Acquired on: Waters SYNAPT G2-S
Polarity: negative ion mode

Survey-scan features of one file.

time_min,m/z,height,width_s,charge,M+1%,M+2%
8.91,297.243,1.5e3,16,-,-,-
8.91,315.255,1.1e3,20,1,21,-
8.91,371.242,6.2e2,16,-,-,-
8.91,269.212,5.2e2,28,-,-,-
8.91,174.863,3.5e2,89,-,-,-
8.91,283.137,2.6e2,41,-,-,-
8.91,148.900,1.9e2,28,-,-,-
8.91,345.154,1.6e2,36,-,-,-
8.91,466.851,1.4e2,36,-,-,-
8.96,330.899,2.2e2,48,-,-,-
9.04,367.214,2.6e2,28,-,-,-
9.10,473.281,9.1e2,36,-,-,-
9.10,321.209,6.3e2,81,-,-,-
9.10,279.162,3.2e2,44,-,-,-
9.10,260.915,3.2e2,97,-,-,-
9.10,312.170,1.6e2,16,-,-,-
9.16,307.193,7.2e2,32,-,-,-
9.16,212.002,2.5e2,61,-,-,-
9.24,271.227,8.1e2,53,-,-,-
9.24,283.225,4.2e2,20,-,-,-
9.24,192.929,3.7e2,68,-,-,-
9.24,269.209,3.5e2,25,-,-,-
9.24,194.923,1.6e2,36,-,-,-
9.30,367.245,9.3e2,25,-,-,-
9.30,309.173,6.9e2,60,-,-,-
9.30,177.902,4.5e2,33,-,-,-
9.30,750.795,2.3e2,43,-,-,-
9.30,197.068,1.7e2,23,-,-,-
9.38,328.903,4.7e2,89,-,-,-
9.38,165.042,3.9e2,69,-,-,-
9.38,100.926,3.7e2,137,-,-,-
9.38,462.875,3.4e2,71,-,-,-
9.38,477.193,3.4e2,36,-,-,-
9.43,326.902,1.0e3,53,-,-,-
9.43,146.938,5.9e2,129,-,-,-
9.43,250.838,4.4e2,25,-,-,-
9.43,431.217,2.9e2,17,-,-,-
9.43,311.259,2.7e2,36,-,-,-
9.51,194.905,2.1e3,165,-,-,-
9.51,190.928,1.1e3,68,-,-,-
